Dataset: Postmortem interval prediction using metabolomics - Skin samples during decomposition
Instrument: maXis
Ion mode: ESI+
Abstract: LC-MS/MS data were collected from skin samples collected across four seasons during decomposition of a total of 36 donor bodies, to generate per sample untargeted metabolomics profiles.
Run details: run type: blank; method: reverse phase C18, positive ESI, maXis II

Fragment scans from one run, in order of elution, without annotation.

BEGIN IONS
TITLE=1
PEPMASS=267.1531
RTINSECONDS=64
105.0398 15
139.0734 11
149.0910 17
175.0381 10
179.0131 12
181.0300 9
197.0081 14
215.0157 18
221.2293 11
228.0221 13
239.0041 3
245.0490 34
247.0660 15
249.1513 10
265.1078 16
265.1615 11
265.2521 16
267.1555 100
END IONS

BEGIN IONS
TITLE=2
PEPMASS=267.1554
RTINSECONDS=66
96.0928 19
135.0880 19
205.1905 10
215.0157 8
229.0712 11
229.1955 3
245.0158 6
245.0415 11
246.0429 11
250.1986 10
251.2345 10
265.2586 16
267.1560 100
END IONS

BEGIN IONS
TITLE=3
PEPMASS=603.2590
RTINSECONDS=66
233.0754 4
239.2361 4
243.1013 4
261.1085 29
270.7899 5
271.0954 4
289.0990 4
300.1201 4
321.2121 6
337.1036 21
337.1848 5
338.1085 14
339.1664 6
339.2377 4
343.1136 5
364.0852 4
365.0106 8
365.0810 8
365.1351 100
366.1433 30
383.1481 6
391.0398 6
403.0797 6
404.8565 5
422.3208 4
456.0803 5
477.3212 6
601.1353 5
END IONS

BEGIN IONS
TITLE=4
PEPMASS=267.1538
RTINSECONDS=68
124.1114 17
169.0566 49
178.9999 44
191.1062 58
204.0230 68
208.1277 61
209.0900 60
227.0474 69
231.1172 61
235.9718 100
239.0098 50
245.0542 74
247.0714 42
249.1447 64
251.1257 74
251.1844 31
259.0510 62
263.0184 33
265.1458 100
END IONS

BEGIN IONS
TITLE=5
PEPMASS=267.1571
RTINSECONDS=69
83.0769 100
85.0807 75
105.0283 100
127.0718 82
127.1165 73
194.9476 61
196.9766 28
199.0688 66
203.1684 54
215.0279 89
217.0511 67
220.0402 66
223.1743 33
244.1838 16
245.0502 76
247.0925 66
247.1183 32
248.2387 53
249.1291 51
249.1417 61
251.1339 89
251.1681 29
251.1881 29
265.1425 43
265.2453 87
END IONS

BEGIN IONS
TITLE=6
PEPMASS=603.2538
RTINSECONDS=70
203.0670 6
234.0875 3
261.0975 40
325.2096 4
337.0987 9
337.1844 7
339.1283 4
339.1940 4
339.2292 7
355.1824 4
365.0454 6
365.1374 100
366.1409 20
367.1341 4
383.1375 4
390.9720 3
393.1709 3
406.9758 4
409.0097 5
409.0687 3
424.4770 5
428.1267 4
433.1702 5
453.2199 4
463.1756 5
519.8577 5
557.2807 5
581.4274 4
END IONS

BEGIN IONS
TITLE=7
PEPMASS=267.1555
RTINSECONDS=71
95.0693 13
97.0636 14
149.0175 9
149.1262 13
164.1575 10
198.8924 7
207.0999 14
215.0153 14
219.1933 12
227.0438 14
245.0318 18
246.0417 11
247.0703 12
249.1481 7
251.2174 8
267.1547 100
END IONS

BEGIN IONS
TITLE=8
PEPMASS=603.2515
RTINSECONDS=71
163.0731 10
232.9392 7
233.0726 13
261.1100 42
263.0578 7
270.9539 5
284.1555 8
286.0758 7
291.1162 6
318.1624 7
319.1949 6
337.0283 6
337.1045 8
339.1262 5
339.2256 8
341.0717 6
355.1571 6
357.1808 5
357.2211 7
358.2438 6
365.0013 11
365.0598 17
365.1335 100
366.1349 20
391.0347 6
393.1283 8
393.2756 6
409.0529 9
END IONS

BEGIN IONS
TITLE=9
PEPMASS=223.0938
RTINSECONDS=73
163.1255 5
167.0602 15
181.0781 10
193.0331 19
205.0935 10
215.0176 19
217.0937 18
223.0923 100
END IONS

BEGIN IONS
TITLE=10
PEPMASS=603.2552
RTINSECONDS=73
217.0160 6
233.0336 5
243.1030 6
259.1792 7
261.1046 22
262.1134 15
323.7179 4
337.0822 7
337.1089 8
338.0789 5
339.2245 11
344.0746 8
355.1765 8
358.1708 6
363.2956 6
365.0731 5
365.1346 100
366.1360 18
385.1246 4
391.0311 4
392.9225 8
413.0548 4
453.9027 6
473.9823 6
477.1552 5
529.9309 3
570.9678 4
601.2524 5
END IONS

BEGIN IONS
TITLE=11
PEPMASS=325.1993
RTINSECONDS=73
92.0332 21
105.0331 17
149.0201 18
152.0597 17
185.1477 12
215.0181 12
223.0893 26
259.1147 12
265.2195 11
265.2562 31
267.0600 14
323.0747 17
323.1885 16
323.2198 15
325.1976 100
END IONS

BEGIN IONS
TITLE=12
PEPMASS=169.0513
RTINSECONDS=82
95.0814 22
96.0541 15
133.1083 16
169.0497 100
END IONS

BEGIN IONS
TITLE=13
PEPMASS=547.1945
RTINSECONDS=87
233.0771 15
234.0826 5
337.1057 100
338.0414 3
338.1118 18
END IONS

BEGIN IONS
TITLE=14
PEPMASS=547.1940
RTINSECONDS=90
233.0773 14
337.1056 100
338.1035 22
END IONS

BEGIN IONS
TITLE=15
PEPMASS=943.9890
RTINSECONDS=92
199.0675 5
233.0706 11
319.0348 7
368.4477 6
409.0084 2
454.8810 3
488.9683 3
545.9442 2
586.7289 5
635.1656 5
655.9946 4
663.3986 6
769.3050 4
774.2581 4
826.9996 3
941.0021 4
942.4628 4
943.9936 100
END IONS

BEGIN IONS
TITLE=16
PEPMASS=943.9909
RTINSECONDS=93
181.2206 2
235.1099 4
252.1289 4
337.0907 4
366.7107 3
377.8582 4
409.2218 4
431.9299 7
501.0994 3
552.2183 4
611.3926 3
655.3933 6
663.3398 4
686.8238 4
813.2602 3
823.1550 3
867.9473 5
881.9473 3
904.8518 2
920.2940 4
943.9842 100
END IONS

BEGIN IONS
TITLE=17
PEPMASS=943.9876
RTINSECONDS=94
233.0663 33
250.8999 68
321.1822 59
480.4893 100
541.0923 64
546.9164 52
631.1464 21
658.9729 39
663.3557 37
664.3746 39
675.3628 15
797.8604 65
929.9617 24
END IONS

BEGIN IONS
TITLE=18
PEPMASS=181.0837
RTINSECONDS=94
106.0433 13
163.0293 16
163.1492 15
177.9751 10
181.0816 100
END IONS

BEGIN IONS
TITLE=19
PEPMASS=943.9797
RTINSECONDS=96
338.1125 5
427.2839 5
442.0759 7
601.0711 3
650.2886 7
661.2814 4
663.3431 6
689.2090 3
818.2379 2
934.1924 2
942.2520 3
943.9833 100
END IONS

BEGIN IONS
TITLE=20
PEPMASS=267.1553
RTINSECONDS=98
169.1579 19
215.0123 9
217.0871 14
243.0563 11
243.1068 20
248.0903 13
248.2133 13
249.1454 13
249.2301 16
265.1841 10
267.1559 100
END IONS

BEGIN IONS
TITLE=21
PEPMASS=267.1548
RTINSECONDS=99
112.1092 14
142.0357 17
197.1217 23
207.1205 11
217.0178 16
225.1461 14
229.0689 21
231.0485 14
231.1338 14
245.0085 28
245.0441 11
267.1510 100
END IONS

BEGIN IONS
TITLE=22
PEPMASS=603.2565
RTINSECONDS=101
233.0831 6
241.0611 4
261.1090 30
261.1505 3
262.0822 4
291.1837 3
337.0922 11
337.1110 13
337.2010 4
338.1132 4
339.2242 4
343.2287 3
365.1382 100
366.1435 13
367.1245 4
532.3322 3
END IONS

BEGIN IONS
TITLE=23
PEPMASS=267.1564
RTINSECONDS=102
141.1288 11
155.1084 16
182.9714 9
215.0272 14
227.0569 11
231.0308 13
243.1015 16
247.0956 21
250.2440 7
251.2463 18
257.0039 14
263.7667 8
267.1536 100
END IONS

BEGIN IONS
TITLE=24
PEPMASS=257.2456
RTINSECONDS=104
101.0585 20
124.0727 20
136.1212 16
163.0785 56
164.0808 39
214.2172 17
217.0446 6
229.0546 13
233.1385 27
239.2231 7
241.1405 18
257.2447 100
END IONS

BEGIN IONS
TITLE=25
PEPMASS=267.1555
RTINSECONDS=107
81.0721 18
95.0865 19
111.1070 18
135.0461 20
139.1055 11
185.1547 17
205.1958 11
209.1862 13
221.1305 13
223.1131 16
223.1586 14
226.0567 9
233.1477 12
244.9868 12
245.0515 14
247.0804 19
251.0686 16
251.2112 21
256.1261 12
261.1015 11
265.1830 15
265.2446 18
267.1546 100
END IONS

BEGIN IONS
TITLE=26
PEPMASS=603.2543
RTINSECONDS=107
205.0289 10
213.1098 10
233.0130 8
261.0564 13
261.1116 52
262.0944 7
262.1226 9
263.1189 9
273.0429 8
299.9216 8
306.9990 8
327.0561 6
337.0667 7
337.0999 16
337.2149 6
354.1830 6
357.2280 8
359.1376 6
361.0738 7
365.1363 100
365.8988 8
366.1324 54
367.1414 8
393.2912 6
408.0664 9
409.0537 13
431.1419 7
563.1732 6
END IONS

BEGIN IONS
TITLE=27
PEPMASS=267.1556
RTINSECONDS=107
88.9218 12
207.1626 10
215.1716 8
225.0787 11
245.0495 13
249.0489 4
249.1342 11
263.0674 10
265.2480 15
267.1559 100
END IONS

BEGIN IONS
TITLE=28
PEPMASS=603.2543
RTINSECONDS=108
109.1002 5
222.9666 7
233.0821 7
243.0914 8
249.0500 6
261.1035 40
262.1006 7
281.1355 5
283.0367 8
291.0378 8
301.0889 6
325.0843 4
334.8771 6
337.1095 34
338.1058 6
357.2345 7
365.0132 8
365.0857 25
365.1287 100
366.0742 6
366.1042 11
366.1397 20
395.0829 8
408.0611 9
409.0670 8
413.0407 6
435.1760 6
448.1707 8
END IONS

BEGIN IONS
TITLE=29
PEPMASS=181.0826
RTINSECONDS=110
105.0307 65
107.0593 57
123.0482 48
123.0864 53
159.9681 100
163.0611 73
163.1651 15
END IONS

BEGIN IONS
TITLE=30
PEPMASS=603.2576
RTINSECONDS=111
144.0100 7
166.9518 9
251.0859 6
261.1143 44
287.1893 4
289.1266 5
290.1463 4
296.9993 6
309.1182 6
311.2421 6
321.2233 7
337.0061 7
337.1042 14
338.1105 5
338.9938 5
339.2248 9
365.0031 6
365.0790 18
365.1332 100
366.0593 5
366.0926 7
366.1407 24
371.1508 6
395.0853 7
409.0487 10
412.1174 6
451.0143 5
569.2120 4
END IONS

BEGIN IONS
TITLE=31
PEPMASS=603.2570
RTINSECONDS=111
197.0052 7
249.1406 4
259.1033 5
261.0693 9
261.1069 17
262.0632 6
263.2913 6
281.0869 8
321.2163 5
337.0974 16
339.0613 6
339.2081 10
346.9819 6
359.1775 6
361.7784 5
364.9430 5
365.0071 4
365.0722 9
365.1360 100
365.3786 5
366.1313 17
367.1228 5
395.0547 12
407.0613 9
409.0803 8
410.0706 6
532.3868 6
601.5015 5
END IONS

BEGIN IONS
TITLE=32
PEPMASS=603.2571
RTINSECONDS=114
228.8980 7
233.0822 11
261.0913 15
261.1095 16
262.1081 8
263.1696 4
285.1624 6
286.0609 5
291.1260 4
320.0900 4
336.9662 4
337.0698 5
337.1058 35
338.1114 10
339.1837 7
339.2137 9
340.2157 11
345.1469 6
365.0859 24
365.1336 100
366.0954 9
366.1356 15
367.1037 7
409.0505 7
413.0362 4
551.2266 4
563.8348 4
600.0502 4
END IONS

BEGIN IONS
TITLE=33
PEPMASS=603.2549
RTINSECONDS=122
149.0657 6
160.9773 6
257.2167 15
260.0905 6
261.0588 13
261.0930 13
261.1141 19
262.0898 6
263.0776 6
276.0755 7
293.1576 5
322.2188 8
337.1072 27
338.0592 7
338.1048 7
339.2173 7
365.0710 7
365.1331 100
365.8953 7
366.1393 18
367.0872 7
383.1317 7
391.1717 5
425.0514 6
519.9990 6
531.4078 6
571.3458 7
601.0997 5
END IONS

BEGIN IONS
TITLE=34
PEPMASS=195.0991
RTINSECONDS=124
193.9866 4
194.1147 12
195.0452 6
195.0977 100
END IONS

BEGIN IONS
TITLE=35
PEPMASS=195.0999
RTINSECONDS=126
141.9459 8
154.9861 9
177.1447 13
179.0650 6
185.0619 8
195.0973 100
END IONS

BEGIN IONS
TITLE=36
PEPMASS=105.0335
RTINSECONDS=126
95.0406 12
105.0338 100
END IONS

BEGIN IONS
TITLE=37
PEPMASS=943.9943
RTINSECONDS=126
196.8501 28
233.0765 72
323.3044 22
337.1133 52
363.1547 58
373.0547 47
401.1950 72
426.9940 56
433.9018 75
482.8847 56
501.0125 22
553.4494 70
569.6187 28
573.0276 72
607.0122 42
635.2867 61
660.0184 39
664.3938 59
677.9712 72
691.2861 75
722.9794 48
723.0289 69
784.6087 100
860.6068 37
866.0551 58
902.9788 52
END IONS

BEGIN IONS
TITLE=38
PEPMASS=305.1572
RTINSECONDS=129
160.9281 84
181.0864 46
185.1299 58
211.0514 42
211.0992 61
218.1982 16
231.0930 71
233.0919 64
241.0259 58
245.2470 13
259.1203 23
268.1609 24
283.0356 100
287.1036 59
303.2155 55
END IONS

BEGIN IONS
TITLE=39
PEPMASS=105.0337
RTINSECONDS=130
95.0477 6
105.0349 100
END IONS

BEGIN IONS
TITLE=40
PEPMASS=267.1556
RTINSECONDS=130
95.0181 5
95.0666 6
99.0789 11
111.1016 9
156.8948 11
171.1240 8
173.0889 7
210.2014 9
221.1051 6
243.9948 10
247.1143 2
249.2266 7
265.1098 12
267.1551 100
END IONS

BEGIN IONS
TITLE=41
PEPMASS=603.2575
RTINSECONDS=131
179.9934 7
199.0230 5
209.0742 9
231.0346 7
233.0800 7
243.0859 5
261.1053 42
262.1042 7
267.0413 6
292.8199 8
301.0633 8
302.1418 5
311.1984 5
337.0825 17
337.1096 14
337.2022 10
339.2294 8
347.0144 8
358.2433 9
365.0160 6
365.1342 100
366.0854 5
366.1390 12
367.1443 9
395.0696 6
470.0632 6
545.1093 5
566.0488 7
END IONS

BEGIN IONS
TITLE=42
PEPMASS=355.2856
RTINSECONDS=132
149.0697 100
153.0875 49
160.9923 61
162.9937 28
221.0067 65
223.0718 66
233.0506 52
258.2496 47
272.9818 34
281.0090 67
286.1700 45
296.9138 51
303.1801 100
END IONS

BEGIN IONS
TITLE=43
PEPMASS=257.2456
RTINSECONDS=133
97.0954 7
111.0781 4
136.1212 13
147.0701 12
159.1434 10
163.0695 20
169.0638 10
181.0436 14
215.0379 20
219.1947 17
221.1469 8
229.0598 12
235.1038 11
238.2251 19
239.1237 15
240.2236 7
248.0856 14
251.0047 9
257.2482 100
END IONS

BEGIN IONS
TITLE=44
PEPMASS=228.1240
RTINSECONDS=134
95.0809 17
97.0943 9
105.0331 19
109.1065 29
123.0396 24
137.0950 19
139.0194 22
145.0928 35
149.0572 72
167.0786 23
167.1380 28
173.0965 14
189.1129 19
191.1045 7
191.1818 23
204.8915 15
209.1868 22
211.0936 100
212.0924 29
213.0536 13
END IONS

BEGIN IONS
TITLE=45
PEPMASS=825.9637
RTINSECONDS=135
236.9618 12
247.8900 14
266.8907 10
285.0641 11
311.0649 10
313.1116 12
315.8949 13
326.9991 17
338.1128 12
338.9928 11
353.9538 14
357.8998 17
358.8749 12
449.8961 17
489.9445 12
519.2103 18
527.2388 11
573.4246 10
579.8840 10
581.8227 10
581.8605 21
609.2108 10
655.8943 9
687.1420 13
694.9135 12
738.2225 10
823.0252 10
825.9673 100
END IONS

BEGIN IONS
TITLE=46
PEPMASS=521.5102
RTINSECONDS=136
196.0950 16
199.1353 24
233.0696 17
245.9259 14
247.0804 14
250.0918 14
250.9160 16
251.0117 14
257.0806 17
267.9865 15
268.9241 17
283.1439 16
289.9589 14
293.1038 15
311.1918 15
315.1268 16
337.1057 100
338.1051 20
350.9579 18
365.1430 33
368.4373 17
378.7814 15
443.1456 14
480.4845 51
498.4911 26
499.1551 16
503.1772 15
509.9139 14
END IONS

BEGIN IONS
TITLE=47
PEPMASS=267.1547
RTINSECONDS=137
105.0363 67
149.0575 51
150.1361 49
193.1101 55
197.0198 44
207.1043 59
209.0987 63
215.0273 74
217.0771 35
233.0178 37
243.0425 61
245.0382 67
246.0388 57
247.0823 100
249.1468 39
END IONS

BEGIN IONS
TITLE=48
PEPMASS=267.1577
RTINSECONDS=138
100.0435 5
106.0350 5
113.1216 10
164.1528 9
174.9814 7
179.1816 11
197.0145 6
211.0943 20
223.0589 2
227.0322 12
229.0786 9
236.1381 12
245.0425 14
245.0709 6
247.0795 8
247.2068 11
248.2367 10
249.1922 10
250.1761 12
265.2482 9
267.1540 100
END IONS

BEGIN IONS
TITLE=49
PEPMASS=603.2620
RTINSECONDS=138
197.0126 6
203.0633 6
215.0181 8
229.0713 5
233.0744 5
260.0977 5
261.1106 27
262.1139 9
263.0199 9
289.1455 6
289.1741 8
315.0199 5
319.8966 5
337.0375 5
337.0766 9
337.1080 22
338.0898 5
339.2269 12
364.9481 6
365.1330 100
366.1335 24
367.1243 15
399.0868 6
406.1436 6
407.0641 6
409.0467 6
435.1764 6
488.3146 5
END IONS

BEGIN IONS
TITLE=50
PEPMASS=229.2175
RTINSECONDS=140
130.1173 26
131.1073 17
149.0403 13
149.0608 100
150.0659 37
152.1177 16
162.9823 10
173.1092 31
200.9162 18
211.0732 31
211.0958 79
212.0420 25
213.1416 24
229.2198 60
END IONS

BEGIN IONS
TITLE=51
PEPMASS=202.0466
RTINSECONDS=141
89.0618 23
137.0965 9
139.0933 13
147.0113 10
166.1002 15
176.9468 15
178.9775 9
179.0029 10
183.0945 18
185.0769 9
187.0968 13
188.1235 16
202.0472 100
END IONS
